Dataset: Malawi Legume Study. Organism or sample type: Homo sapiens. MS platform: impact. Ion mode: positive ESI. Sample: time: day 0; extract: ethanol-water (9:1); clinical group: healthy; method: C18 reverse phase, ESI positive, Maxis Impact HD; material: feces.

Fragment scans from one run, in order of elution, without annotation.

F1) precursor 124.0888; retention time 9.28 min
strong (>30%): 124.0874
weak (<5%): 82.0678 83.0613 101.9522 107.0586

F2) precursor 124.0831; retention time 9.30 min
strong (>30%): 82.0643 84.0431 84.0559 106.0736 107.0616

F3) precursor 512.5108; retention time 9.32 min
strong (>30%): 494.4958 495.4991 512.5065
medium (5-30%): 97.1034 123.1232 184.8845 198.0723 205.0435 242.2481 252.2750 252.8763 256.2289 256.2661 266.2860 270.2780 271.2802 283.1846 284.2973 288.2895 289.1660 300.2873 302.3076 319.1509 325.2708 327.1913 343.2094 445.1830 477.4922 492.9707 494.4021 494.4426 494.5758 509.2191 509.4077 509.5230 510.2625

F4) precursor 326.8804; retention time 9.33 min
strong (>30%): 90.9778 158.9653
medium (5-30%): 80.0254 138.0660 147.0187 159.9625 183.1224 189.0526 203.8929 211.1247 227.0520 247.8727 257.0368 261.8935 263.8855 284.2854 325.2368 325.3239
weak (<5%): 189.0105 192.8716 194.0929 216.8895 257.1071 267.1556

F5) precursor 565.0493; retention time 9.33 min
strong (>30%): 226.9509 264.2702 561.4778 562.4454 562.4888 565.0463
medium (5-30%): 80.9481 83.0820 90.9782 152.8661 158.9631 168.0451 237.2245 239.0903 251.2974 265.2666 266.2654 282.2827 283.2895 299.3099 303.1055 309.3290 310.3133 352.8029 362.9435 394.8657 394.9929 434.8052 520.9917 544.5209 550.5365 562.3297 562.4019 563.2526 563.3824 563.4860

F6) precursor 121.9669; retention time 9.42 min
strong (>30%): 121.9664
medium (5-30%): 105.0699 108.0650

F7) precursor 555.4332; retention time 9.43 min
strong (>30%): 555.4371
medium (5-30%): 252.2789 311.1446 312.2505 330.2640 552.2797 552.6367 553.3497 553.8584
weak (<5%): 80.9481 131.9993 139.1493 190.0444 198.8630 205.0051 218.9240 245.0507 246.2415 293.2130 320.9569 323.0432 323.0890 327.2648 342.7703 347.1612 352.7914 383.0906 384.1980 418.7531 418.8735 467.2658 469.2097 486.9884 536.3450 552.3822 553.5184

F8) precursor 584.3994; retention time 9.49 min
strong (>30%): 582.3708 584.4019
medium (5-30%): 80.9507 195.9713 216.9244 276.2701 278.2878 283.2498 284.8145 322.2247 334.1151 351.2501 358.2306 367.1412 384.1383 425.8545 430.9727 450.9915 452.3252 452.3674 453.3842 455.3628 507.3301 535.2704 573.8885 580.2695 581.3211 581.4257 582.8365 582.8879

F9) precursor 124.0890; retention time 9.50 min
strong (>30%): 124.0876
weak (<5%): 83.0614 84.0422 107.0627 115.8544

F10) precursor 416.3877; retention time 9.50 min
strong (>30%): 416.3875
medium (5-30%): 80.9473 124.0407 125.0997 133.1078 149.1362 162.8969 215.1862 246.9745 261.1497 383.3642 414.2320 414.3495
weak (<5%): 208.9188 248.8620 268.1098 342.3171 350.9593 360.2637 372.2954

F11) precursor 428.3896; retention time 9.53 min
strong (>30%): 90.9750 165.0900 428.3906
medium (5-30%): 107.9687 121.1003 135.0822 137.0989 140.1105 152.0057 158.9655 163.0774 163.1573 166.1010 173.1047 173.1363 177.0941 187.1397 190.9040 191.0148 191.1099 192.0233 203.1064 203.1737 215.9351 220.2232 226.9535 243.1392 257.2246 261.1746 408.3587 424.7088 426.3705
weak (<5%): 163.1100 185.1398 253.1465 255.2167

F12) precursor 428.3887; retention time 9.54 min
strong (>30%): 428.3897
medium (5-30%): 90.9771 165.0912 190.9016 226.9531
weak (<5%): 85.0942 123.0482 133.1033 144.1012 163.0021 166.0990 169.0266 177.0951 191.0989 195.1062 205.1193 207.1734 230.1974 231.0616 255.1460 261.1023 266.2463 273.0255 317.1797 330.2982 337.1676 338.1909 344.2648 346.9665 359.2411 360.9915 369.1826 378.2150 407.0162 426.2206 426.3921

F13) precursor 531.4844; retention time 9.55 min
strong (>30%): 226.9508 531.4859
medium (5-30%): 90.9803 158.9669 171.2163 529.4642
weak (<5%): 90.9673 161.0918 190.8985 198.9608 209.1190 211.0920 225.9598 234.0260 234.1314 235.0854 254.1182 257.1157 263.9612 318.1565 321.9114 325.9059 335.2507 366.9010 374.3459 422.2223 466.1111 467.7960 468.1495 470.2181 475.2769 510.9503 512.5084 528.2200 529.2971 529.5516

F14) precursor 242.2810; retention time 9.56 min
strong (>30%): 85.1053 86.1081 93.9636 107.9679 173.9950 196.9859 198.9936 226.1785

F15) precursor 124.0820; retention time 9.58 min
strong (>30%): 80.0508 83.0590 84.0416

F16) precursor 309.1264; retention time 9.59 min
strong (>30%): 90.9787 107.9680 133.0847 135.1169 140.9771 168.0310 184.8896 205.1028 206.8943 221.0720 235.1531 240.9744 243.0944 251.1284 262.0945 263.9493 307.1720
medium (5-30%): 80.9390 182.8943 221.1132 235.0860 237.1116 250.2156

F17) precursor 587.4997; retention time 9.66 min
strong (>30%): 587.5008
medium (5-30%): 87.0452 95.0847 120.9846 125.1365 169.0411 177.1222 190.9037 197.0819 216.9246 226.9596 231.0314 252.2697 297.2209 303.2242 307.1511 311.2975 314.2615 333.1572 337.1967 348.2515 475.3797 520.1462 521.4512 526.5023 543.3727 552.3254 559.0444 568.4845 583.6159 584.0559 584.3812 584.4241 584.4766 584.7347 585.4951

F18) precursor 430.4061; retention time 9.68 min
strong (>30%): 226.9509 430.4077
medium (5-30%): 90.9788 104.1086 109.1007 117.9588 121.0840 133.1003 135.1214 147.1203 158.9637 163.1455 219.1409 220.1612 224.8852 227.9608 245.0287 262.2130 270.9727 275.2705 290.9893 336.3109 361.0447 361.1058 365.1106 428.2040 428.2374 428.2682 428.3069
weak (<5%): 158.9383 183.0654 259.8880 294.9339 295.0321 313.1469

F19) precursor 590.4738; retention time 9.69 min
strong (>30%): 590.4767
medium (5-30%): 348.2507 587.5010 587.5366 588.5070 588.5519
weak (<5%): 112.1207 115.0760 151.1333 152.9621 158.9630 185.0998 216.9200 246.2347 247.2255 258.9977 274.0020 279.2456 306.2834 309.2716 310.2317 325.9953 331.2594 349.2437 352.9135 395.3525 447.4061 495.9637 500.9773 512.9912 552.9615 573.3993 576.5665 587.4144 588.3873 588.8828

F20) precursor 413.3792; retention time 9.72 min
strong (>30%): 109.0663 413.3831
medium (5-30%): 80.9335 84.0796 97.0507 97.0668 109.0442 110.1020 115.9475 137.1272 147.1199 153.1617 177.0564 191.1281 213.1763 219.2093 241.1264 243.9406 277.6982 300.9623 302.2693 313.0377 344.2366 369.1311 370.1257 371.3920 372.9631 411.1613 411.3400 411.4704
weak (<5%): 127.0745 137.0942 207.2126 367.1802 395.3414 411.2544

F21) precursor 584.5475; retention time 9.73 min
strong (>30%): 179.1764 243.9395 252.2723 272.2615 281.3151 331.2529 524.5094 548.5440 565.5138 566.5527 582.3591 582.5457 582.8714
medium (5-30%): 90.9793 106.9463 123.0814 158.9507 191.0120 195.9758 227.9571 276.7954 280.2934 294.2761 334.9502 335.2578 352.8009 383.0209 395.0069 420.9673 436.3523 471.9726 506.4369 513.2557 525.5089 567.5457 582.9913

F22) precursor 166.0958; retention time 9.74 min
strong (>30%): 124.0877 166.0967
medium (5-30%): 84.0453 125.0852 148.0890
weak (<5%): 122.0866 126.0778 137.0884 149.0795 149.0958

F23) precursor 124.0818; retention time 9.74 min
strong (>30%): 83.0627 122.0985

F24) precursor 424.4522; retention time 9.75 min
strong (>30%): 424.4527
medium (5-30%): 90.9788 422.4292
weak (<5%): 109.1034 121.0969 122.0297 136.0815 197.0755 200.2024 208.9227 218.9179 222.0668 226.9502 239.0836 239.1558 258.9977 267.0862 271.9614 285.3007 295.0884 310.8470 311.0367 311.1301 312.8433 339.8323 360.2601 364.2581 367.1994 380.9654 383.3275 386.2579 405.3451 408.3603 422.2375 422.2774 422.3629

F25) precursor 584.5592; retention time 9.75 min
strong (>30%): 280.2994 548.5432 566.5599 582.3557 584.5512
medium (5-30%): 95.0867 106.8889 117.0821 188.9529 189.0095 195.9761 213.9721 219.0046 235.9661 252.2603 283.2649 284.7724 286.2872 298.3113 299.3057 367.1730 447.8178 474.4670 499.3675 507.5013 511.3860 524.5055 537.5244 567.3784 567.5826 576.6786 581.4460 582.2974 582.5194 582.8540 582.9565

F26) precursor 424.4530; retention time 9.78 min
strong (>30%): 424.4549
medium (5-30%): 90.9772 200.2025 237.1130 422.2263 422.3909 422.4335
weak (<5%): 149.0990 158.1542 172.1674 173.1354 175.0346 179.0966 190.0181 195.0660 201.2071 203.1833 222.0530 226.9484 228.9515 239.1057 259.0056 259.0969 295.1492 295.8990 310.3375 334.3520 348.1677 351.1836 354.9826 355.9603 363.1747 367.2260 395.2163 422.0503

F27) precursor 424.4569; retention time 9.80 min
strong (>30%): 424.4535
medium (5-30%): 90.9774 132.8318 137.0611 160.1278 172.1666 188.0986 190.0235 226.9500 254.9958 259.0185 333.2357 337.3216 354.8134 360.8411 365.4336 381.0036 390.2367 408.3998 409.3919
weak (<5%): 81.0320 92.9782 165.0902 195.1199 200.1906 218.9225 255.1087 295.8948 357.1136 365.1207 384.2872 422.2361 422.4305

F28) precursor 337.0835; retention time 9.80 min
strong (>30%): 82.9398 146.9732 152.0118 186.1240 201.0189 213.1187 225.1477 254.1478 255.1249 270.1348 272.0868 272.1206 292.1302 335.1526 335.2247

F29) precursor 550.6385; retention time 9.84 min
strong (>30%): 298.3483
medium (5-30%): 81.0740 101.0975 131.1674 141.0949 153.0546 179.1075 213.2478 215.1356 229.1532 242.1072 257.2770 262.8198 268.2916 287.2081 289.1080 298.1301 299.3534 300.3534 315.9768 345.2437 349.1888 382.9840 424.2469 494.0305 498.1882 505.2744 508.9865 546.5429 548.4022 548.5316

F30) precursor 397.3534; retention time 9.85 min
strong (>30%): 397.3581
medium (5-30%): 158.9649 186.1152 187.1219 226.9525
weak (<5%): 90.9775 127.1135 133.9724 135.8289 146.0970 149.0191 159.0930 161.1132 171.0896 174.1181 188.1340 193.0560 200.1342 209.1922 209.7538 210.9915 213.1463 228.8977 248.2230 269.0706 273.1495 279.0889 297.1493 329.1695 342.0309 373.1564 382.3273 393.3037 395.2780 395.3116 395.3538

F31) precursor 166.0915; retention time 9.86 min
strong (>30%): 124.0883
medium (5-30%): 83.0598 110.0620 124.0578 125.0725 138.9341 148.0903
weak (<5%): 121.9770 138.0704 149.1027

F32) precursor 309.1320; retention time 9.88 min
strong (>30%): 309.1321
medium (5-30%): 153.0550 170.0710 195.9739 251.0871 262.2169 294.2749 307.1134 307.1585 307.1870
weak (<5%): 110.1059 207.0943 210.1047 221.1285 262.9978 307.2323

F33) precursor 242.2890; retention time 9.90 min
strong (>30%): 242.2852
medium (5-30%): 216.1301
weak (<5%): 99.1144 107.9636 113.0611 168.1833 175.2103 201.0477

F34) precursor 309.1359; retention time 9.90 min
strong (>30%): 309.1335
medium (5-30%): 123.0403 155.0840 171.0347 193.0806 236.1022 237.1046 237.1326 248.1468 258.1715 264.2353 268.3024 270.0313 277.2178 291.1119 291.2752 307.1502 307.1935
weak (<5%): 180.1544 201.1096 229.1455 307.1123

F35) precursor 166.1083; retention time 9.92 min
strong (>30%): 124.0877
medium (5-30%): 83.0560 95.0676 107.0500 122.0623 123.0980 125.0716 125.0897 125.1089
weak (<5%): 84.0447 122.0791 126.0644 148.0841

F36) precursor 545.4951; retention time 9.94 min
strong (>30%): 107.0504 110.0362 179.1075 218.9246 226.9516 243.9448 298.3473 343.2280 369.1909 375.0466 408.9080 431.8603 449.3261 487.0182 543.3411 543.4451
medium (5-30%): 162.9160 190.8955 195.9681 219.0574 247.2051 270.2749 274.1743 284.8048 368.1935 386.3781 408.9613 411.1695 418.3576 459.0421 475.1349 507.2746 542.5184 543.3840 543.4873

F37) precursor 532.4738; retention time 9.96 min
strong (>30%): 226.9524 532.4726
medium (5-30%): 90.9775 124.0463 152.9696 158.9654 161.0935 175.0760 181.0850 194.9914 202.1273 216.9192 226.8965 256.9026 262.1818 263.9641 282.2659 315.1059 362.9120 362.9933 369.1855 394.9857 395.1069 399.1013 457.2265 471.7453 485.0009 487.8245 488.9879 498.3867 514.4763 529.1868 529.3719 529.4225 530.4396 530.5686

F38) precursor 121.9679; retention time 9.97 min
strong (>30%): 121.9669
medium (5-30%): 82.0634 83.0611

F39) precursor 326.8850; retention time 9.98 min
strong (>30%): 90.9777 158.9627
medium (5-30%): 87.9773 123.0438 153.0256 197.0750 203.0525 209.0781 210.0914 240.9145 241.0928 242.1454 245.0192 281.8986 325.2119
weak (<5%): 90.9566 159.9675 190.9062 190.9666 191.0218 261.8972 287.0054 325.1391

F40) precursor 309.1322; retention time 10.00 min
strong (>30%): 309.1331
medium (5-30%): 82.9447 90.9747 107.9664 172.9805 195.9721 222.1157 237.1146 240.1209 263.9601 271.2776 307.1130 307.2029
weak (<5%): 103.9842 249.1433
